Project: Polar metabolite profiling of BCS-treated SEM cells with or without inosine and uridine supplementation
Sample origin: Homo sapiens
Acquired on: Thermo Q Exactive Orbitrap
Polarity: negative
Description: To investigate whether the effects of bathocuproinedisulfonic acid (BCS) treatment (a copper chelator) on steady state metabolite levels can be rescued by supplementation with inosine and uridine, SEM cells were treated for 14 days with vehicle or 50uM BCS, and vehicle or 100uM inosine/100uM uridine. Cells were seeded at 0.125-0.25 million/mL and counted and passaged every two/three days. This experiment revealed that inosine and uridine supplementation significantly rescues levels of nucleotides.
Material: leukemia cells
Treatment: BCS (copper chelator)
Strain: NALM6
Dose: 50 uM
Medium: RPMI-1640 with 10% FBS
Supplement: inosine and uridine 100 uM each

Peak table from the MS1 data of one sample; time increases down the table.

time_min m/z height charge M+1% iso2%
2.98 818.972 1.3e6 - - -
2.98 190.971 6.5e5 - - -
2.98 200.957 5.6e5 - - -
3.00 384.943 6.7e5 - - -
3.00 108.977 4.6e5 - - -
3.02 153.008 8.9e5 - - -
3.02 170.011 5.8e5 - - -
3.04 230.947 1.8e6 - - -
3.04 94.996 1.3e6 - - -
3.04 153.989 1.3e6 - - -
3.04 721.160 1.1e6 - - -
3.04 92.014 7.0e5 - - -
3.04 95.014 6.0e5 - - -
3.06 106.997 1.2e6 - - -
3.06 153.068 1.1e6 - - -
3.06 152.973 9.7e5 - - -
3.07 197.978 1.3e6 - - -
3.07 128.037 1.2e6 - - -
3.07 156.002 8.2e5 - - -
3.07 109.988 5.4e5 - - -
3.07 109.985 5.4e5 - - -
3.09 492.932 1.1e6 - - -
3.09 187.961 7.1e5 - - -
3.11 138.992 1.5e6 - - -
3.11 123.058 1.2e6 - - -
3.11 127.973 8.4e5 - - -
3.13 155.990 8.3e5 - - -
3.15 185.961 1.3e6 - - -
3.17 258.008 1.8e6 - - -
3.17 138.981 1.5e6 - - -
3.17 139.031 9.9e5 - - -
3.17 229.999 9.3e5 - - -
3.17 150.987 7.7e5 - - -
3.19 395.183 1.6e6 - - -
3.19 261.989 1.1e6 - - -
3.19 156.967 9.6e5 - - -
3.21 152.984 1.7e6 - - -
3.25 126.987 9.5e5 - - -
3.25 157.012 7.1e5 - - -
3.27 381.970 1.4e6 - - -
3.27 258.026 1.2e6 - - -
3.29 261.990 1.4e6 - - -
3.29 87.995 1.3e6 - - -
3.29 198.987 1.2e6 - - -
3.29 92.998 7.2e5 - - -
3.30 273.969 1.4e6 - - -
3.32 151.995 1.2e6 - - -
3.34 155.990 1.3e6 - - -
3.34 140.052 1.1e6 - - -
3.36 259.963 1.4e6 - - -
3.38 167.989 1.5e6 - - -
3.38 395.022 1.4e6 - - -
3.38 176.018 9.3e5 - - -
3.42 177.003 1.4e6 - - -
3.44 257.939 1.5e6 - - -
3.44 218.975 1.0e6 - - -
3.46 198.987 1.5e6 - - -
3.50 98.992 1.3e6 - - -
3.52 194.012 1.7e6 - - -
3.53 233.977 1.7e6 - - -
3.55 109.985 1.7e6 - - -
3.55 205.983 1.6e6 - - -
3.59 244.007 1.5e6 - - -
3.61 273.969 1.7e6 - - -
3.61 156.002 1.3e6 - - -
3.61 88.218 1.0e6 - - -
3.61 157.012 9.8e5 - - -
3.65 198.014 1.3e6 - - -
3.67 76.748 1.2e6 - - -
3.71 78.906 1.7e6 - - -
3.71 140.052 1.2e6 - - -
3.75 246.985 1.4e6 - - -
3.75 197.007 1.3e6 - - -
3.76 217.982 1.4e6 - - -
3.76 176.018 1.2e6 - - -
3.78 139.030 1.6e6 - - -
3.78 135.031 1.1e6 - - -
3.80 109.985 1.8e6 - - -
3.80 167.989 1.7e6 - - -
3.80 138.944 1.6e6 - - -
3.86 233.977 1.7e6 - - -
3.88 202.014 1.8e6 - - -
3.97 129.021 1.5e6 - - -
4.03 277.989 1.8e6 - - -
4.05 156.997 1.4e6 - - -
4.05 155.990 1.3e6 - - -
4.09 88.218 1.4e6 - - -
4.15 233.987 1.5e6 - - -
4.17 199.991 1.8e6 - - -
4.22 198.014 1.3e6 - - -
4.26 175.976 1.4e6 - - -
4.30 108.004 1.5e6 - - -
4.32 80.980 9.2e5 - - -
4.34 88.218 1.5e6 - - -
4.38 228.009 1.7e6 - - -
4.38 156.997 1.5e6 - - -
4.42 139.031 1.6e6 - - -
4.43 157.012 1.2e6 - - -
4.53 257.943 1.6e6 - - -
4.53 257.932 1.5e6 - - -
4.53 138.943 1.5e6 - - -
4.57 76.748 1.4e6 - - -
4.61 201.997 1.4e6 - - -
4.63 176.018 1.7e6 - - -
4.63 167.989 1.6e6 - - -
4.70 258.011 1.6e6 - - -
4.70 88.218 1.1e6 - - -
4.80 241.974 1.2e6 - - -
4.80 94.981 1.1e6 - - -
4.80 126.987 9.2e5 - - -
4.80 80.965 8.5e5 - - -
4.82 175.976 7.7e5 - - -
4.84 257.939 1.2e6 - - -
4.86 148.995 1.0e6 - - -
4.86 199.991 8.9e5 - - -
4.88 214.996 1.2e6 - - -
4.91 108.004 1.1e6 - - -
4.91 122.995 9.0e5 - - -
4.93 152.986 1.4e6 - - -
4.95 233.977 8.9e5 - - -
4.95 88.218 5.6e5 - - -
4.97 721.159 1.1e6 - - -
4.99 258.007 1.7e6 - - -
4.99 156.002 6.9e5 - - -
5.01 395.014 1.8e6 - - -
5.01 155.977 5.5e5 - - -
5.03 203.083 1.3e6 - - -
5.03 99.009 1.1e6 - - -
5.03 141.986 7.8e5 - - -
5.03 200.984 7.6e5 - - -
5.05 394.745 1.1e6 - - -
5.05 139.031 5.5e5 - - -
5.05 98.994 4.0e5 - - -
5.07 182.010 1.6e6 - - -
5.07 278.983 9.2e5 - - -
5.09 286.971 6.4e5 - - -
5.11 395.045 8.5e5 - - -
5.11 366.971 8.5e5 - - -
5.11 153.990 8.1e5 - - -
5.12 154.016 5.0e5 - - -
5.14 294.993 9.4e5 - - -
5.14 277.990 7.0e5 - - -
5.16 138.003 1.6e6 - - -
5.16 152.986 1.4e6 - - -
5.16 395.015 1.3e6 - - -
5.16 395.989 1.0e6 - - -
5.16 154.997 8.3e5 - - -
5.16 707.144 8.2e5 - - -
5.18 261.974 7.9e5 - - -
5.18 258.999 6.3e5 - - -
5.18 260.970 5.8e5 - - -
5.20 255.233 1.4e6 - - -
5.20 378.970 6.5e5 - - -
5.24 258.003 8.4e5 - - -
5.24 262.983 7.3e5 - - -
5.24 122.026 3.6e5 - - -
5.28 226.009 1.2e6 - - -
5.28 152.986 1.1e6 - - -
5.28 410.959 8.9e5 - - -
5.28 154.982 4.3e5 - - -
5.30 307.004 9.4e5 - - -
5.30 307.000 7.2e5 - - -
5.30 596.978 5.6e5 - - -
5.30 242.177 5.0e5 - - -
5.30 98.994 4.5e5 - - -
5.32 123.988 4.5e5 - - -
5.32 75.009 3.7e5 - - -
5.36 159.031 1.0e6 - - -
5.36 306.967 9.7e5 - - -
5.36 245.972 8.6e5 - - -
5.36 277.990 6.3e5 - - -
5.37 311.168 1.6e6 - - -
5.37 339.201 1.2e6 - - -
5.37 283.264 7.1e5 - - -
5.37 735.175 7.0e5 - - -
5.37 277.943 4.3e5 - - -
5.37 708.147 4.1e5 - - -
5.37 108.004 3.6e5 - - -
5.37 156.997 3.2e5 - - -
5.39 141.021 1.3e6 - - -
5.39 106.997 1.0e6 - - -
5.39 394.915 8.8e5 - - -
5.39 260.969 3.1e5 - - -
5.41 379.978 8.2e5 - - -
5.41 828.897 3.8e5 - - -
5.45 380.986 8.7e5 - - -
5.47 377.053 1.7e6 - - -
5.47 141.021 1.3e6 - - -
5.47 595.981 1.1e6 - - -
5.47 200.998 2.8e5 - - -
5.47 179.057 2.2e5 - - -
5.49 123.010 3.0e5 - - -
5.51 395.181 8.5e5 - - -
5.51 166.016 3.0e5 - - -
5.51 214.986 2.6e5 - - -
5.53 90.028 1.1e6 - - -
5.53 376.057 4.9e5 - - -
5.53 394.745 2.5e5 - - -
5.55 685.014 4.2e5 - - -
5.55 394.884 3.9e5 - - -
5.55 372.026 3.0e5 - - -
5.55 596.976 2.7e5 - - -
5.57 91.029 2.1e5 - - -
5.57 312.172 2.0e5 - - -
5.59 269.039 3.9e5 - - -
5.59 232.993 2.4e5 - - -
5.59 185.987 2.2e5 - - -
5.61 277.009 2.5e5 - - -
5.63 760.969 4.9e5 - - -
5.64 141.021 6.4e5 - - -
5.64 555.021 5.8e5 - - -
5.64 144.031 3.6e5 - - -
5.64 112.006 3.0e5 - - -
5.64 288.053 2.7e5 - - -
5.66 83.014 1.5e6 - - -
5.66 98.743 1.3e6 - - -
5.66 186.046 7.0e5 - - -
5.66 608.976 4.3e5 - - -
5.66 503.196 3.6e5 - - -
5.66 306.051 3.0e5 - - -
5.66 216.016 3.0e5 - - -
5.66 425.003 2.2e5 - - -
5.66 340.204 1.9e5 - - -
5.68 307.048 9.0e5 - - -
5.68 124.989 7.4e5 - - -
5.68 228.994 7.0e5 - - -
5.68 365.037 6.6e5 - - -
5.68 395.167 6.6e5 - - -
5.68 410.046 6.1e5 - - -
5.68 297.153 3.7e5 - - -
5.68 173.006 2.7e5 - - -
5.68 115.022 2.0e5 - - -
5.68 338.958 1.9e5 - - -
5.70 208.987 6.7e5 - - -
5.70 263.041 5.5e5 - - -
5.70 517.211 4.1e5 - - -
5.70 219.015 3.2e5 - - -
5.70 226.013 2.5e5 - - -
5.70 281.051 2.4e5 - - -
5.70 215.995 1.7e5 - - -
5.72 174.014 1.2e6 1 21 -
5.72 71.014 1.1e6 - - -
5.72 364.052 6.3e5 - - -
5.72 227.005 5.4e5 - - -
5.72 395.045 3.7e5 - - -
5.72 815.923 3.2e5 - - -
5.72 118.016 3.1e5 - - -
5.72 395.060 2.2e5 - - -
5.72 305.052 1.9e5 - - -
5.72 179.057 1.9e5 - - -
5.74 537.009 4.1e5 - - -
5.74 134.049 2.1e5 - - -
5.74 74.025 1.7e5 - - -
5.76 759.973 7.8e5 - - -
5.76 245.015 5.0e5 - - -
5.76 131.025 2.5e5 - - -
5.76 107.992 2.4e5 - - -
5.76 98.025 1.7e5 - - -
5.76 164.990 1.7e5 - - -
5.78 189.005 4.7e5 - - -
5.78 407.028 4.2e5 - - -
5.78 395.037 3.3e5 - - -
5.78 230.982 2.5e5 - - -
5.78 210.984 2.5e5 - - -
5.78 292.965 2.4e5 - - -
5.80 87.009 1.3e6 - - -
5.80 427.054 2.3e5 - - -
5.80 108.004 2.1e5 - - -
5.82 198.015 2.2e5 - - -
5.82 280.067 1.8e5 - - -
5.82 99.006 1.6e5 - - -
5.84 88.108 1.7e5 - - -
5.86 148.035 3.9e5 - - -
5.86 275.972 1.9e5 - - -
5.86 312.172 1.7e5 - - -
5.86 305.032 1.7e5 - - -
5.88 175.011 1.7e5 - - -
5.88 90.327 1.6e5 - - -
5.88 88.218 1.2e5 - - -
5.89 154.016 1.1e6 - - -
5.91 182.996 2.3e5 - - -
5.91 289.045 2.0e5 - - -
5.91 307.000 2.0e5 - - -
5.91 596.976 1.8e5 - - -
5.91 432.921 1.7e5 - - -
5.93 122.087 7.6e5 - - -
5.93 605.003 3.7e5 - - -
5.93 735.176 2.3e5 - - -
5.93 148.995 1.8e5 - - -
5.95 122.992 1.2e6 - - -
5.95 120.071 6.2e5 - - -
5.95 472.942 1.8e5 - - -
5.95 139.024 1.7e5 - - -
5.95 256.237 1.4e5 - - -
5.97 75.009 6.1e5 - - -
5.97 395.022 3.4e5 - - -
5.97 108.004 2.5e5 - - -
5.97 138.990 2.0e5 - - -
5.97 143.003 1.9e5 - - -
5.97 204.979 1.8e5 - - -
5.97 101.061 1.5e5 - - -
5.97 184.980 1.5e5 - - -
5.99 834.904 6.2e5 - - -
5.99 394.915 5.1e5 - - -
5.99 167.995 2.4e5 - - -
5.99 585.980 2.4e5 - - -
5.99 245.982 2.1e5 - - -
6.01 152.986 6.5e5 - - -
6.01 88.107 2.5e5 - - -
6.01 301.011 1.5e5 - - -
6.03 355.052 8.2e5 - - -
6.03 814.920 7.9e5 - - -
6.03 115.061 6.2e5 - - -
6.03 395.183 3.7e5 - - -
6.03 154.997 1.7e5 - - -
6.03 130.041 1.5e5 - - -
6.03 83.025 1.3e5 - - -
6.05 395.168 7.2e5 - - -
6.05 395.015 6.2e5 - - -
6.05 306.967 6.0e5 - - -
6.05 302.052 4.4e5 - - -
6.05 394.908 3.7e5 - - -
6.05 201.026 3.4e5 - - -
6.07 261.042 5.1e5 - - -
6.07 364.041 3.3e5 - - -
6.07 124.995 2.6e5 - - -
6.07 719.037 2.0e5 - - -
6.07 394.874 1.5e5 - - -
6.09 333.047 9.0e5 - - -
6.09 247.027 7.8e5 - - -
6.09 447.059 5.9e5 - - -
6.09 158.015 3.3e5 - - -
6.09 395.989 2.6e5 - - -
6.09 337.042 2.6e5 - - -
6.09 217.053 2.5e5 - - -
6.09 490.953 2.5e5 - - -
6.09 293.032 2.3e5 - - -
6.09 291.053 2.0e5 - - -
6.09 88.107 1.6e5 - - -
6.09 277.996 1.4e5 - - -
6.09 361.077 1.3e5 - - -
6.11 187.099 7.8e5 - - -
6.11 142.016 7.5e5 - - -
6.11 518.963 5.9e5 - - -
6.11 320.063 5.1e5 - - -
6.11 520.963 4.2e5 - - -
6.11 256.046 4.1e5 - - -
6.11 407.064 3.4e5 - - -
6.11 351.960 3.2e5 - - -
6.11 381.048 3.1e5 - - -
6.11 377.073 2.9e5 - - -
6.11 172.031 2.7e5 - - -
6.11 273.025 2.4e5 - - -
6.11 246.030 2.0e5 - - -
6.11 85.004 1.5e5 - - -
6.11 375.038 1.5e5 - - -
6.11 657.036 1.4e5 - - -
6.11 116.984 1.4e5 - - -
6.12 236.005 5.8e5 - - -
6.12 116.037 4.6e5 - - -
6.12 315.036 4.1e5 - - -
6.12 203.021 3.7e5 - - -
6.12 203.057 3.1e5 - - -
6.12 201.982 2.2e5 - - -
6.12 568.982 1.8e5 - - -
6.12 318.052 1.8e5 - - -
6.12 367.974 1.3e5 - - -
6.14 365.036 1.7e6 - - -
6.14 382.965 1.1e6 - - -
6.14 287.041 8.7e5 - - -
6.14 291.036 7.5e5 - - -
6.14 127.005 6.6e5 - - -
6.14 439.046 3.4e5 - - -
6.14 335.062 3.1e5 - - -
6.14 389.053 3.0e5 - - -
6.14 185.010 1.9e5 - - -
6.14 361.023 1.8e5 - - -
6.14 338.073 1.8e5 - - -
6.14 389.073 1.6e5 - - -
6.14 221.067 1.2e5 - - -
6.14 356.054 1.2e5 - - -
6.14 217.021 1.0e5 - - -
6.16 274.025 6.0e5 - - -
6.16 110.026 5.0e5 - - -
6.16 245.030 4.9e5 - - -
6.16 431.064 3.8e5 - - -
6.16 784.153 3.0e5 - - -
6.16 433.044 2.4e5 - - -
6.16 155.036 1.7e5 - - -
6.16 393.049 1.3e5 - - -
6.18 431.094 2.4e5 - - -
6.18 699.011 2.4e5 - - -
6.18 219.015 2.3e5 - - -
6.18 256.236 2.0e5 - - -
6.18 176.029 1.8e5 - - -
6.18 359.079 1.5e5 - - -
6.18 517.100 1.2e5 - - -
6.20 129.040 9.5e5 - - -
6.20 373.022 8.9e5 - - -
6.20 503.048 5.6e5 - - -
